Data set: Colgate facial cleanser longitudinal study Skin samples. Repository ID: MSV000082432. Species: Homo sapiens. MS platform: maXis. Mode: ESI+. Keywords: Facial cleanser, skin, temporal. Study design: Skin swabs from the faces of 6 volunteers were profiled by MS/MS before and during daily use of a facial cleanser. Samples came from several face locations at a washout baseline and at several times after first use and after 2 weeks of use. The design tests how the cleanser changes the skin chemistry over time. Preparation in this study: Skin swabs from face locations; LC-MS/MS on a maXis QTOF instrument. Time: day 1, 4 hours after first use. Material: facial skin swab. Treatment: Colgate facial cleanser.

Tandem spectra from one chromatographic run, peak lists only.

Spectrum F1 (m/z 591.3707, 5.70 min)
591.371:100 589.397:9 275.126:9 419.233:8 589.428:7 267.158:7 177.086:6 191.108:6 173.130:6 401.227:5 123.080:5 571.380:5 589.347:5 302.306:4 125.095:4 175.136:4 571.238:4 547.334:4

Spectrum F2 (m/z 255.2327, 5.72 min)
237.218:100 171.133:60 219.206:60 153.126:56 96.090:56 181.157:43 239.128:34 140.114:33 197.163:31 238.237:31 125.103:29 179.179:28 180.126:25 140.149:24 126.096:24 195.177:24 237.190:22 211.205:22

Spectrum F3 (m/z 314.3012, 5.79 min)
296.292:100 314.304:21 149.058:21 297.291:15 117.056:14 266.288:8 105.034:6 91.053:6 222.189:6 297.236:5 203.178:5 262.219:5 312.266:5 280.156:5 295.236:5 112.123:5 223.071:5 279.196:5

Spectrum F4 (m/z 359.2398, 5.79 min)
217.142:100 357.274:30 359.243:27 269.100:23 99.076:22 233.131:22 145.125:22 357.249:22 201.097:21 199.138:20 147.110:20 196.103:20 323.268:20 340.324:20 357.205:20 135.083:18 189.111:17 105.037:16

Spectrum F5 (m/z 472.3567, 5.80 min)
236.140:100 470.277:52 155.109:49 109.104:42 167.144:37 293.193:36 221.165:35 251.118:34 199.148:32 429.160:32 333.178:30 453.334:30 95.080:28 264.188:28 197.100:27 388.137:27 98.072:26 204.179:26

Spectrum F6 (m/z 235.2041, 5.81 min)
151.141:100 217.197:67 167.132:64 97.059:63 137.120:57 189.165:57 133.097:49 83.041:44 218.198:44 176.120:44 105.037:37 147.109:18 219.182:12

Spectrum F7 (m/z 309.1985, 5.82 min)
291.194:100 165.086:53 151.106:43 119.087:36 193.127:35 292.200:30 307.149:26 109.066:26 149.098:26 207.106:23 119.062:22 290.146:21 183.092:21 293.210:21 172.105:20 194.122:20 277.218:17 155.114:17

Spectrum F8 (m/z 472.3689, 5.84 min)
472.362:100 177.158:46 251.183:36 205.160:35 245.227:30 351.246:30 356.227:27 127.115:26 243.167:25 269.182:23 311.229:23 298.195:22 453.285:22 109.064:21 217.156:21 265.201:21 275.203:21 193.103:20

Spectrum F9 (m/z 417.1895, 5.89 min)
417.190:100 355.256:21 187.029:20 235.207:19 361.237:17 180.144:15 121.103:14 183.099:14 257.174:13 125.135:12 153.091:12 287.168:12 237.214:12 278.177:12 93.068:11 189.123:11 257.101:11 415.278:11

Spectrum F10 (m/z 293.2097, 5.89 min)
175.145:100 277.217:89 95.088:88 211.131:73 167.110:72 209.156:71 179.151:69 206.176:68 276.157:66 275.179:65 93.074:62 217.197:61 171.126:55 259.217:50 250.121:46 276.193:46 131.087:45 248.222:39

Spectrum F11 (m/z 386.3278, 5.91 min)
386.332:100 133.070:11 85.030:11 89.058:9 351.217:8 125.099:7 233.045:7 308.304:6 243.203:5 197.124:5 187.156:5 267.209:5 327.250:4 369.253:4 183.106:4 350.199:4 225.114:4 345.278:4

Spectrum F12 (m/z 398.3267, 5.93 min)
398.322:100 319.281:68 296.294:47 151.096:24 320.284:24 380.304:14 133.087:14 89.064:11 379.308:9 239.150:8 297.298:6 313.091:5 321.296:5 113.135:5 85.027:5 211.139:5 95.085:4 271.224:4

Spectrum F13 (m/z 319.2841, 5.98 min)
319.280:100 89.056:52 273.194:33 216.178:23 277.165:23 317.329:22 272.210:22 151.096:22 299.334:21 283.212:19 288.209:18 301.218:16 213.203:15 303.234:15 177.091:9 111.100:6

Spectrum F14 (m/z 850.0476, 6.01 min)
808.003:100 850.049:36 808.998:19 675.981:14 563.969:8 635.987:6 523.953:5 656.009:5 695.984:5 319.934:5 236.953:4 385.291:4 543.970:4 583.956:4 676.033:4 207.142:4 694.012:4 297.940:4

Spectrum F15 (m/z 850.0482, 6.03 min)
808.000:100 850.052:36 809.009:22 543.963:8 847.515:6 675.997:5 236.949:4 320.936:4 385.289:4 848.502:4 583.976:3 245.949:3 411.940:3 523.332:3 391.934:3 436.227:3 467.246:3 431.986:3

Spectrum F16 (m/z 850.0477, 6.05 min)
808.001:100 850.046:41 675.983:11 809.005:10 451.961:8 676.971:7 695.996:7 563.969:7 810.013:6 543.968:5 87.036:5 696.997:5 523.965:5 286.950:4 547.325:4 656.013:4 817.513:4 142.095:4

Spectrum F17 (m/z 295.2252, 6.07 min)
295.222:100 277.210:93 179.138:77 91.052:28 99.076:26 111.111:26 95.089:24 177.126:24 278.211:23 243.216:22 199.144:18 178.139:17 244.226:17 259.196:17 165.131:16 134.094:16 255.226:16 293.237:16

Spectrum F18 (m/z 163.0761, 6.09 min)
163.073:100 105.033:43 106.038:2 91.057:1 135.043:1

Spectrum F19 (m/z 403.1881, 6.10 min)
163.078:100 105.033:18 164.082:11 343.148:4 95.088:3 221.132:3 221.173:2 235.151:2 133.106:2 401.204:2 106.044:2 365.160:2

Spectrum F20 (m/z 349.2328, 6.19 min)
349.237:100 299.157:14 163.069:13 105.032:12 141.053:11 109.103:10 161.136:10 302.199:10 269.212:10 173.132:8 183.111:7 333.792:6 133.077:6 347.207:6 336.002:4 277.197:3

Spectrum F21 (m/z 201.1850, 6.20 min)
201.188:100 141.139:19 101.059:15 159.139:10 86.912:10 155.057:7

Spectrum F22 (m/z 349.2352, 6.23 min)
349.234:100 95.083:5 136.123:5 275.162:5 185.142:4 219.103:4 241.216:4 189.108:4 303.197:4 265.112:4 193.119:3 312.293:3 205.120:3 207.173:3 287.253:3 347.237:3 181.116:3 115.074:3

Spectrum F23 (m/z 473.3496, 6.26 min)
236.147:100 227.200:54 471.352:45 159.112:37 202.171:33 367.300:33 471.313:32 300.181:31 337.212:31 167.109:29 471.202:29 96.058:29 110.112:29 109.105:27 454.335:27 457.295:26 456.364:26 339.254:26

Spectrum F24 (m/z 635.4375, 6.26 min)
635.430:100 540.420:16 133.084:14 337.103:13 556.435:13 365.125:12 188.076:11 615.446:10 633.395:10 321.167:10 221.135:10 366.111:9 595.309:9 113.056:9 632.402:9 467.212:9 181.085:9 191.105:8

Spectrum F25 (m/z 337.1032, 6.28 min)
337.105:100 335.118:19 319.292:19 319.232:18 312.155:13 219.131:13 207.086:13 207.170:13 291.123:11 280.093:11 273.211:10 335.150:9 301.221:9 306.201:9 309.171:9 273.182:9 163.151:8 295.197:7

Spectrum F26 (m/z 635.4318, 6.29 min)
635.438:100 177.113:28 633.385:22 159.119:20 291.230:18 556.442:12 309.197:12 407.204:12 557.438:11 365.143:10 495.386:10 197.088:10 175.112:10 453.205:9 173.132:8 265.139:8 427.299:8 253.158:8

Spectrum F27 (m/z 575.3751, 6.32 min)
575.382:100 573.423:3 301.144:3 177.114:2 133.088:2 573.385:1 247.205:1 209.157:1 291.235:1 102.095:1 572.452:1 85.101:1 573.345:1 234.153:1 152.049:1 227.196:1 229.207:1 161.101:1

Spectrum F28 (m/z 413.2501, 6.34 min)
413.250:100 159.116:5 151.094:5 133.105:5 333.303:4 165.098:4 334.299:3 313.304:3 184.119:3 195.144:3 217.189:3 177.108:2 395.363:2 329.129:2 112.079:2 153.163:2 395.324:2 121.104:2

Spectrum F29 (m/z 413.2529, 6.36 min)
333.295:100 95.053:64 89.063:45 396.269:39 139.075:34 354.192:34 269.255:33 356.282:33 111.079:32 337.230:32 411.218:32 261.182:31 141.090:31 173.090:30 316.201:30 353.292:30 227.128:29 237.153:29

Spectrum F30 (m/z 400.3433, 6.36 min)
400.347:100 215.021:31 149.128:26 283.276:18 309.198:15 398.221:15 307.271:14 296.290:13 271.079:13 175.112:12 179.065:12 271.096:12 211.114:11 125.094:11 197.149:11 342.279:11 380.306:11 109.107:11

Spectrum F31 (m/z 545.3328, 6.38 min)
163.070:100 543.368:39 543.318:36 149.057:35 237.148:35 168.158:33 307.116:28 333.212:27 363.168:26 288.147:26 297.180:25 345.198:25 175.119:25 279.194:25 365.171:24 429.254:24 277.164:23 105.037:23

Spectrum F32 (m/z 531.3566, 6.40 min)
529.375:100 529.339:89 529.279:68 171.107:66 177.114:60 217.117:56 301.178:52 431.264:51 315.184:48 368.216:48 165.119:46 457.160:45 528.345:45 287.115:44 384.186:44 233.092:43 181.084:42 239.094:42

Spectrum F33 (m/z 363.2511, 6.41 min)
195.126:100 133.093:32 258.268:32 301.287:29 164.082:28 125.101:28 324.183:27 207.177:26 283.277:25 155.098:25 170.124:22 213.163:21 257.242:21 242.193:20 194.788:20 219.139:19 253.181:19 264.197:19

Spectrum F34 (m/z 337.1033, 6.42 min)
151.101:100 193.120:99 133.093:98 291.209:90 243.184:87 240.203:84 95.087:81 179.141:75 223.177:65 283.245:62 201.161:58 335.197:54 197.051:50 200.106:50 319.220:49 177.090:48 265.254:46 319.265:45

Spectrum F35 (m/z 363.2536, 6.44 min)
195.118:100 361.238:69 178.094:61 156.060:54 127.149:53 199.042:52 121.105:50 187.991:46 300.189:46 83.082:44 163.076:44 141.098:43 235.128:38 281.253:38 317.219:38 227.151:36 89.061:35 190.162:34

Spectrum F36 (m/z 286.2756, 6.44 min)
286.277:100 213.185:45 268.269:32 269.266:30 109.107:20 269.239:19 239.180:18 240.247:17 203.126:17 221.221:16 149.131:15 249.159:15 193.196:14 253.199:14 245.226:14 143.154:14 267.153:14 266.243:13

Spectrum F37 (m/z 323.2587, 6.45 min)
277.216:100 323.261:85 171.132:65 125.094:53 109.107:40 161.138:37 245.233:36 217.125:33 279.242:33 175.152:32 305.257:32 293.214:31 259.206:29 305.228:25 189.178:22 243.231:21 178.140:21 177.173:20

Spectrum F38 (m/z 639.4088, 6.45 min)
639.409:100 637.345:5 177.112:4 287.205:4 338.116:3 285.217:3 137.136:3 249.119:3 124.050:3 169.105:3 211.151:3 453.290:3 225.144:3 481.290:3 189.125:3 347.246:3 553.293:3 283.202:3

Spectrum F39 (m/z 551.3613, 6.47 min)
333.210:100 231.159:80 94.069:72 193.138:71 293.207:70 339.187:69 465.231:69 129.050:66 239.105:64 178.088:63 490.348:63 549.357:62 440.860:61 93.071:60 191.108:60 493.199:60 256.273:59 271.152:59

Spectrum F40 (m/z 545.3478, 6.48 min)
543.323:100 229.146:54 529.396:40 329.225:38 219.178:34 497.320:32 199.117:31 89.064:30 173.107:30 163.089:29 239.184:29 169.060:27 141.089:25 149.143:24 325.230:24 391.337:24 111.007:24 292.243:24

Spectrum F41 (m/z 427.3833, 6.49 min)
324.321:100 325.329:23 425.263:7 409.326:6 266.253:6 223.135:5 134.092:5 227.123:4 411.325:4 246.052:4 366.292:4 285.215:4 177.102:4 309.279:4 284.222:4 216.172:3 253.204:3 265.258:3

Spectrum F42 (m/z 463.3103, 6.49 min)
461.314:100 177.115:78 221.135:74 279.142:68 113.136:67 123.080:64 301.713:64 262.201:63 239.082:60 99.042:59 75.028:58 240.095:57 219.102:55 189.127:53 416.312:53 444.356:52 121.066:51 377.201:51

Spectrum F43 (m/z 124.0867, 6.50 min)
124.086:100 107.049:10

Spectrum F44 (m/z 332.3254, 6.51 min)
240.249:100 91.050:63 240.278:45 315.192:28 241.260:27 91.034:26 313.249:22 281.231:22 313.266:20 149.060:18 149.040:18 267.187:15 101.053:15 81.060:14 169.159:14 213.079:13 316.145:13 165.151:13

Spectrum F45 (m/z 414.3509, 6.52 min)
412.285:100 111.041:95 353.219:95 176.094:84 191.147:84 357.275:77 189.112:76 397.253:74 272.169:72 324.326:71 227.117:67 273.174:66 397.302:63 412.178:58 225.206:57 412.371:56 371.132:55 175.093:54

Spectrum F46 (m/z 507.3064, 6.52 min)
177.087:100 505.301:95 109.099:89 504.312:86 90.063:83 133.088:80 227.183:76 106.067:72 279.193:72 230.113:67 185.142:66 247.201:66 153.094:65 187.070:65 199.148:65 235.134:63 491.309:63 167.083:62

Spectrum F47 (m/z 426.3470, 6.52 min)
426.346:100 324.321:67 133.083:22 325.329:19 424.265:17 125.060:13 175.097:13 95.078:13 127.078:13 367.287:12 141.161:12 347.265:12 393.172:12 135.034:11 279.204:11 393.340:11 424.161:11 241.161:10

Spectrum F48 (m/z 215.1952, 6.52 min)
115.122:100 121.091:90 101.059:85 144.103:74 137.131:73 179.166:72 115.069:67 145.132:63 203.068:61 95.075:58 107.074:56 117.090:55 111.113:52 164.147:41 97.094:24 131.100:18

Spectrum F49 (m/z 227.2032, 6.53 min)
209.186:100 191.176:72 210.189:18 139.107:13 129.091:12 109.098:11 153.125:10 149.134:10 125.088:10 135.114:9 143.107:9 157.122:8 95.083:8 185.149:8 121.103:7 115.071:7 111.080:6 167.141:6

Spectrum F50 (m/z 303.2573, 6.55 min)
211.201:100 286.234:50 285.233:47 113.062:17 255.207:16 97.099:16 229.220:16 212.200:13 255.240:13 123.118:12 263.184:12 217.190:12 109.098:10 233.101:10 265.236:10 201.124:9 172.052:7 268.222:7

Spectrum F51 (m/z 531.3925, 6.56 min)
529.330:100 413.256:26 191.104:16 235.162:16 371.206:16 313.254:15 302.158:14 513.367:14 345.198:14 335.237:14 95.075:13 227.079:13 288.147:13 267.115:12 267.204:12 341.289:12 297.198:12 235.122:11

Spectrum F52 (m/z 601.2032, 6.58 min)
601.204:100 479.169:18 233.078:14 599.374:9 381.093:7 147.123:6 327.204:6 598.447:5 177.110:5 227.113:4 234.093:4 283.146:4 171.174:4 301.270:4 345.239:4 142.173:4 242.098:4 133.089:4

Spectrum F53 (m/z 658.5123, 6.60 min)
658.512:100 177.114:12 133.091:12 639.423:12 111.119:10 641.463:10 641.498:9 137.128:9 655.407:8 642.511:7 655.322:7 89.060:6 642.459:6 455.346:6 175.111:5 283.174:5 117.089:5 209.153:5

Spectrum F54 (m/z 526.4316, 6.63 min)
526.437:100 509.412:50 510.412:28 177.117:14 327.206:13 133.089:12 524.354:7 312.286:7 89.061:6 229.161:6 99.120:5 315.284:5 175.146:5 209.157:5 286.203:5 443.337:5 178.116:4 125.101:4

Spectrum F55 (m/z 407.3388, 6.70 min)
239.153:100 325.275:99 133.084:64 257.263:40 177.115:35 326.284:25 221.146:23 165.122:19 239.246:19 95.053:18 405.283:18 113.136:18 266.147:18 213.228:17 127.158:16 245.138:15 241.161:15 97.106:15

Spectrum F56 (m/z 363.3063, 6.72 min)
195.116:100 361.221:56 133.081:43 89.060:34 177.116:25 133.067:24 257.240:17 361.188:15 107.064:14 101.054:14 261.266:13 199.222:13 93.066:12 151.086:11 326.265:11 111.087:11 149.055:11 189.140:10

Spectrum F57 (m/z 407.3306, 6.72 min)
407.331:100 239.140:50 89.059:22 325.264:16 326.270:14 405.332:10 111.118:9 213.226:9 133.085:8 363.313:8 177.111:8 153.056:8 114.062:8 319.272:7 312.178:7 377.285:6 271.165:6 353.316:6

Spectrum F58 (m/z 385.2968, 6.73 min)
385.297:100 107.071:4 324.319:3 187.013:1 108.078:1 325.313:1 383.266:1 118.062:1 383.211:1 368.306:1 287.152:1 309.195:1 325.339:1 303.279:1 143.101:1 181.069:1 197.230:1 367.242:1

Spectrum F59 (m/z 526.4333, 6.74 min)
509.403:100 526.440:96 524.367:29 465.399:25 389.250:24 91.055:18 140.082:18 169.092:18 371.233:17 217.154:17 193.108:16 95.053:16 133.083:16 299.138:16 103.046:16 305.680:16 199.085:15 465.356:15

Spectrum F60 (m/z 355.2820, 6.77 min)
355.279:100 117.062:26 259.195:6 135.123:6 222.053:6 101.040:6 265.270:5 191.186:5 211.210:4 309.262:4 275.223:4 161.098:4 339.264:4 281.254:3 353.361:3 172.106:3 181.094:3 313.223:3
